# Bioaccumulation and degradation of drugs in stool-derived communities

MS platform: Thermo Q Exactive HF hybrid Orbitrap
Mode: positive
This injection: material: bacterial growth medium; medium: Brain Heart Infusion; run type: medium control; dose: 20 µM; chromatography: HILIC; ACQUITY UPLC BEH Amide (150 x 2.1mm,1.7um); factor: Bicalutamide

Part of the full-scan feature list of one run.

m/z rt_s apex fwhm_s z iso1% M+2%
99.056 99 5.3e5 5 - - -
136.508 99 5.0e5 6 - - -
457.266 99 4.7e5 11 - - -
187.091 99 4.2e5 4 - - -
482.133 99 4.2e5 2 - - -
781.306 99 3.7e5 2 - - -
171.113 100 8.9e5 5 - - -
340.169 100 8.5e5 3 - - -
271.166 100 7.7e5 11 - - -
211.090 100 4.2e5 4 - - -
97.076 100 3.1e6 4 - - -
258.135 100 1.4e6 2 - - -
179.118 100 1.0e6 6 - - -
113.108 100 9.1e5 7 - - -
285.144 100 6.2e5 6 - - -
302.171 100 4.8e5 11 - - -
461.206 100 4.2e5 4 - - -
194.081 100 4.0e5 13 - - -
186.087 101 4.5e6 4 - - -
379.173 101 3.7e6 2 1 19 -
229.118 101 2.3e6 6 1 13 -
169.061 101 1.7e6 4 - - -
213.123 101 1.4e6 12 - - -
241.062 101 9.3e5 3 - - -
267.170 101 9.0e5 5 - - -
541.123 101 5.9e5 3 - - -
223.108 101 4.3e5 4 - - -
247.075 101 3.7e5 4 - - -
322.126 101 3.4e5 2 - - -
159.028 101 3.6e6 4 - - -
273.085 101 3.5e6 3 1 10 -
111.056 101 3.3e6 14 1 7 -
155.082 101 2.8e6 6 1 8 -
345.002 101 1.2e6 4 - - -
211.144 101 1.1e6 12 - - -
264.138 101 1.1e6 3 - - -
225.160 101 1.1e6 6 - - -
217.118 101 1.0e6 6 - - -
175.002 101 9.5e5 4 - - -
171.149 101 9.0e5 90 - - -
275.160 101 6.9e5 6 - - -
253.155 101 6.8e5 5 - - -
216.102 101 6.3e5 4 - - -
257.150 101 6.3e5 6 - - -
274.274 101 5.9e5 8 - - -
415.198 101 5.4e5 3 - - -
281.033 101 5.0e5 5 - - -
377.101 101 3.9e5 2 - - -
355.119 101 3.7e5 2 - - -
257.036 101 3.6e5 2 - - -
147.075 101 3.5e5 4 - - -
102.103 101 2.8e6 4 - - -
120.056 101 2.5e6 5 - - -
192.160 101 1.4e6 5 - - -
128.082 101 1.1e6 5 - - -
236.971 101 1.0e6 4 - - -
170.093 101 8.4e5 5 - - -
295.066 101 8.3e5 4 - - -
340.023 101 7.7e5 3 - - -
510.231 101 4.7e5 3 - - -
221.129 101 4.6e5 6 - - -
210.135 101 4.2e5 3 - - -
149.023 101 4.0e5 6 - - -
260.186 101 3.9e5 5 - - -
612.351 101 3.8e5 3 - - -
119.016 101 3.6e5 2 - - -
151.096 101 3.4e5 5 - - -
188.092 101 3.3e5 6 - - -
114.066 102 4.3e6 2 - - -
84.081 102 4.1e6 3 - - -
182.104 102 1.4e6 3 - - -
486.176 102 1.1e6 2 - - -
245.077 102 8.8e5 5 - - -
188.165 102 5.1e5 7 - - -
185.129 102 4.7e5 5 - - -
138.043 102 2.5e6 4 - - -
113.035 102 2.0e6 4 - - -
254.123 102 1.9e6 3 - - -
259.079 102 7.1e5 2 - - -
282.155 102 6.7e5 2 - - -
277.997 102 6.1e5 3 - - -
195.099 102 4.3e5 2 - - -
146.071 103 3.3e6 4 - - -
144.081 103 1.9e6 3 - - -
284.140 103 1.9e6 6 - - -
118.123 103 1.8e6 5 - - -
207.106 103 1.1e6 6 - - -
269.338 103 9.7e5 4 - - -
566.093 103 7.6e5 2 - - -
161.108 103 6.8e5 2 - - -
237.097 103 5.6e5 4 - - -
346.187 103 5.5e5 6 - - -
163.060 103 5.3e5 4 - - -
133.061 103 3.6e5 2 - - -
278.114 103 2.6e6 5 1 19 -
458.062 103 1.2e6 2 - - -
266.879 103 8.0e5 4 - - -
302.114 103 6.6e5 4 - - -
213.135 103 6.4e5 3 - - -
152.071 103 5.9e5 4 - - -
163.087 103 5.8e5 4 - - -
101.034 103 3.4e5 2 - - -
134.071 103 3.3e5 4 - - -
67.026 103 3.6e6 5 - - -
368.029 103 2.7e6 6 1 20 -
136.076 103 1.1e6 4 - - -
350.156 103 1.1e6 4 - - -
332.139 103 7.8e5 2 - - -
137.015 103 5.8e5 3 - - -
145.061 103 4.8e5 3 - - -
324.228 103 3.8e5 5 - - -
212.074 103 3.4e5 4 - - -
128.107 104 3.0e6 5 - - -
160.108 104 1.9e6 4 - - -
589.120 104 1.5e6 4 - - -
313.162 104 1.1e6 4 - - -
144.113 104 7.7e5 4 - - -
467.200 104 7.0e5 4 - - -
130.159 104 5.7e5 10 - - -
87.092 104 4.2e5 4 - - -
279.160 104 3.5e5 2 - - -
435.082 104 1.5e6 4 - - -
245.129 104 1.2e6 6 - - -
67.277 104 4.7e5 3 - - -
113.724 104 6.7e5 4 - - -
67.276 104 5.8e5 4 - - -
83.061 105 4.6e6 6 - - -
113.726 105 2.3e6 4 - - -
363.050 105 2.1e6 6 - - -
100.112 105 2.0e6 6 - - -
229.097 105 1.0e6 8 - - -
301.155 105 5.5e5 8 - - -
226.169 105 4.9e5 2 - - -
309.229 105 4.8e5 4 - - -
125.108 105 4.4e5 9 - - -
522.103 105 2.2e6 3 - - -
201.087 105 1.5e6 2 - - -
213.087 105 1.3e6 3 - - -
124.076 105 1.1e6 2 - - -
195.161 105 9.2e5 4 - - -
269.186 105 8.4e5 5 - - -
327.050 105 8.1e5 4 - - -
186.124 105 7.8e5 4 - - -
230.144 106 3.6e6 3 - - -
98.512 106 2.8e6 16 - - -
635.161 106 8.9e5 3 - - -
255.018 106 8.3e5 4 - - -
213.991 106 7.3e5 3 - - -
87.100 106 7.1e5 4 - - -
197.140 106 6.3e5 2 - - -
481.125 106 4.5e5 2 - - -
116.144 106 2.1e6 20 - - -
136.048 106 1.4e6 4 - - -
440.109 106 6.0e5 3 - - -
120.066 106 5.8e5 2 - - -
92.037 106 5.0e5 4 - - -
104.071 106 1.7e6 4 - - -
60.064 106 1.1e6 3 - - -
127.087 106 1.1e6 4 - - -
193.064 106 6.4e5 4 - - -
100.087 106 6.0e5 3 - - -
173.123 106 5.6e5 3 - - -
89.507 106 5.5e5 6 - - -
292.129 107 1.1e6 3 - - -
296.033 107 1.0e6 5 - - -
89.042 108 3.6e6 3 - - -
102.092 108 3.1e6 5 - - -
106.069 108 2.8e6 4 - - -
158.027 108 1.3e6 33 - - -
141.001 108 1.0e6 23 - - -
216.086 108 2.0e6 36 - - -
261.144 108 8.3e5 5 - - -
313.144 108 4.3e5 2 - - -
188.128 108 4.0e6 6 1 11 -
105.113 108 3.9e6 4 - - -
60.081 108 2.2e6 3 - - -
164.057 108 9.7e5 2 - - -
181.988 108 7.3e5 8 - - -
312.192 109 2.5e6 4 - - -
247.119 109 7.5e5 4 - - -
112.087 109 1.1e6 4 - - -
175.119 109 7.0e5 14 - - -
207.207 110 4.1e6 2 - - -
104.405 110 4.1e6 3 - - -
103.810 110 3.7e6 4 - - -
81.034 110 2.9e6 3 - - -
142.123 110 1.2e6 10 - - -
328.916 110 9.1e5 5 - - -
103.131 110 1.1e6 17 - - -
148.114 110 8.2e5 3 - - -
114.167 110 8.1e5 4 - - -
97.969 110 7.6e5 10 - - -
289.012 110 6.9e5 2 - - -
251.176 110 1.4e6 3 - - -
284.033 110 4.6e5 3 - - -
80.025 110 4.2e5 9 - - -
156.102 111 1.0e6 4 - - -
123.092 111 5.3e5 6 - - -
187.087 111 4.9e5 3 - - -
306.166 111 3.9e5 3 - - -
85.076 111 4.3e6 3 - - -
190.108 111 2.1e6 3 - - -
147.113 111 6.5e5 10 - - -
214.119 112 2.9e6 3 - - -
180.102 112 1.9e6 3 - - -
285.160 112 1.4e6 3 - - -
208.181 112 1.2e6 3 - - -
311.106 112 7.6e5 2 - - -
485.308 112 6.7e5 2 - - -
170.093 112 6.3e5 2 - - -
313.212 112 6.0e5 3 - - -
217.064 112 6.0e5 3 - - -
243.145 112 5.4e5 5 - - -
247.108 112 5.4e5 4 - - -
289.155 112 5.2e5 2 - - -
246.145 112 4.9e5 3 - - -
213.160 112 4.9e5 2 - - -
164.082 112 4.3e5 3 - - -
158.154 112 4.1e5 13 - - -
97.076 112 4.0e5 5 - - -
230.103 112 4.6e6 5 1 12 -
186.076 112 2.7e6 4 - - -
747.372 112 2.7e6 4 1 54 -
390.176 112 8.0e5 4 - - -
128.082 112 6.9e5 2 - - -
221.129 112 6.8e5 3 - - -
126.055 112 6.6e5 27 - - -
487.277 112 6.4e5 5 - - -
510.293 112 6.0e5 2 - - -
469.266 112 5.5e5 4 - - -
254.186 112 4.9e5 2 - - -
609.361 112 3.8e5 2 - - -
197.129 112 3.6e6 3 1 13 -
158.093 112 1.6e6 3 - - -
272.128 112 7.5e5 2 - - -
212.103 112 5.6e5 8 - - -
277.129 112 5.2e5 3 - - -
267.171 112 4.4e5 3 - - -
98.072 112 3.5e5 4 - - -
151.075 113 2.3e6 3 1 10 -
168.102 113 1.8e6 3 - - -
198.113 113 5.8e5 3 - - -
307.144 113 3.7e5 3 - - -
249.160 113 3.5e5 5 - - -
90.055 113 4.0e6 16 1 4 -
603.268 113 2.1e6 8 - - -
182.081 113 9.5e5 5 - - -
261.124 113 8.1e5 4 - - -
220.108 113 6.1e5 2 - - -
181.097 113 3.3e5 7 - - -
86.061 114 1.1e6 9 - - -
264.113 114 8.5e5 3 - - -
378.239 114 8.2e5 5 - - -
219.113 114 6.0e5 7 - - -
413.240 114 4.5e5 5 - - -
92.037 114 3.3e5 17 - - -
176.092 114 1.1e6 7 - - -
293.114 114 8.6e5 2 - - -
416.323 114 8.3e5 4 - - -
310.213 114 7.4e5 3 - - -
354.166 114 4.3e5 5 - - -
377.043 114 3.6e5 3 - - -
202.144 114 3.6e5 2 - - -
325.187 114 3.5e5 3 - - -
155.082 114 1.2e6 3 - - -
275.103 114 1.2e6 3 - - -
271.144 114 1.1e6 3 - - -
305.150 114 7.6e5 3 - - -
457.339 114 7.1e5 3 - - -
489.308 114 7.0e5 5 1 36 -
604.268 114 5.7e5 5 - - -
503.253 114 4.6e5 3 - - -
328.187 114 4.4e5 4 - - -
651.372 114 4.1e5 2 - - -
126.078 114 3.9e5 3 - - -
136.076 114 3.8e5 5 - - -
505.230 115 2.0e6 3 1 26 -
237.160 115 1.8e6 4 1 15 -
398.240 115 1.0e6 5 1 16 -
347.197 115 6.8e5 3 - - -
113.071 115 6.7e5 3 - - -
590.284 115 6.4e5 3 - - -
324.129 115 5.8e5 4 - - -
127.087 115 5.7e5 4 - - -
520.241 115 5.7e5 3 - - -
372.225 115 5.4e5 3 - - -
239.150 115 4.0e5 4 - - -
224.128 115 4.0e5 7 - - -
200.103 115 3.7e5 5 - - -
382.184 115 3.7e5 2 - - -
269.186 115 4.4e6 6 1 13 -
232.154 115 2.8e6 3 1 10 -
120.081 115 2.2e6 5 1 11 -
169.257 115 2.1e6 2 - - -
324.203 115 1.8e6 4 1 16 -
455.323 115 1.1e6 4 1 23 -
68.130 115 9.2e5 3 - - -
66.116 115 8.7e5 3 - - -
501.272 115 8.2e5 2 - - -
399.224 115 7.6e5 6 - - -
110.060 115 7.6e5 3 - - -
542.283 115 7.4e5 3 1 36 -
266.187 115 7.1e5 3 - - -
196.145 115 6.9e5 3 - - -
140.107 115 6.5e5 3 - - -
586.382 115 5.6e5 3 - - -
312.130 115 5.6e5 2 - - -
431.266 115 5.0e5 5 - - -
581.366 115 4.8e5 3 - - -
225.160 115 4.6e5 7 - - -
331.198 115 4.5e5 5 - - -
256.133 115 4.3e5 2 - - -
335.172 115 3.9e5 3 - - -
84.126 115 3.8e5 3 - - -
129.066 115 3.7e5 11 - - -
180.113 115 3.6e5 4 - - -
258.145 115 3.4e5 4 - - -
143.185 115 3.4e5 2 - - -
369.213 115 3.4e5 5 - - -
134.071 116 2.0e6 3 - - -
507.282 116 1.9e6 3 1 27 -
153.041 116 1.8e6 3 - - -
128.107 116 1.7e6 4 - - -
203.049 116 9.1e5 4 - - -
133.072 116 9.0e5 3 - - -
275.139 116 7.1e5 4 - - -
130.086 116 6.4e5 8 - - -
568.298 116 6.1e5 4 1 32 -
511.149 116 6.0e5 3 - - -
202.180 116 5.1e5 3 - - -
372.213 116 4.6e5 5 - - -
360.213 116 3.9e5 4 - - -
339.167 116 3.9e5 5 - - -
103.055 116 3.9e5 5 - - -
251.101 116 3.5e5 3 - - -
590.330 116 3.5e5 2 - - -
365.182 116 3.6e6 3 1 20 -
479.262 116 1.3e6 3 1 25 -
479.212 116 1.3e6 3 1 23 -
287.171 116 1.3e6 3 - - -
188.139 116 4.7e5 3 - - -
110.072 116 4.2e5 5 - - -
358.198 116 4.1e5 7 - - -
91.055 116 4.0e5 6 - - -
554.214 116 3.9e5 3 - - -
322.187 116 3.7e5 2 - - -
473.277 117 4.4e6 3 1 30 -
138.091 117 4.2e6 3 1 8 -
222.171 117 3.9e6 3 1 12 -
427.219 117 2.1e6 3 1 23 -
206.085 117 2.0e6 3 - - -
205.064 117 2.0e6 3 - - -
270.145 117 1.2e6 4 - - -
324.064 117 1.1e6 5 - - -
231.134 117 1.0e6 10 - - -
366.203 117 9.6e5 3 - - -
329.043 117 8.0e5 4 - - -
370.070 117 5.9e5 4 - - -
146.129 117 5.7e5 3 - - -
230.116 117 5.7e5 4 - - -
701.388 117 5.2e5 2 - - -
406.198 117 5.2e5 3 - - -
573.304 117 5.2e5 3 - - -
141.066 117 5.0e5 6 - - -
234.134 117 4.5e5 5 - - -
449.201 117 4.2e5 3 - - -
84.045 117 3.9e5 7 - - -
330.181 117 3.8e5 3 - - -
216.123 117 3.8e5 3 - - -
588.376 117 3.5e5 4 - - -
192.113 117 3.5e5 4 - - -
125.071 117 4.1e6 5 1 8 -
303.171 117 2.5e6 5 1 23 -
190.108 117 2.2e6 5 - - -
264.135 117 1.8e6 5 - - -
221.103 117 1.6e6 3 - - -
475.293 117 1.2e6 4 1 30 -
295.129 117 1.2e6 3 - - -
223.144 117 7.5e5 3 - - -
211.108 117 7.0e5 5 - - -
274.176 117 6.6e5 4 - - -
115.087 117 6.4e5 4 - - -
230.186 117 6.3e5 3 - - -
193.097 117 5.8e5 4 - - -
641.330 117 5.5e5 3 - - -
275.160 117 4.4e5 9 - - -
228.134 117 4.3e5 4 - - -
495.185 117 4.1e5 3 - - -
338.183 117 4.0e5 4 - - -
259.144 117 3.9e5 5 - - -
150.066 117 3.9e5 3 - - -
342.181 117 3.5e5 4 - - -
265.118 117 3.3e5 7 - - -
544.241 117 3.1e6 2 1 29 -
203.103 117 2.6e6 4 1 9 -
262.098 117 1.6e6 2 - - -
392.255 117 1.4e6 3 1 30 -
242.186 117 1.3e6 3 - - -
604.335 117 1.2e6 3 1 36 -
151.087 117 9.8e5 3 - - -
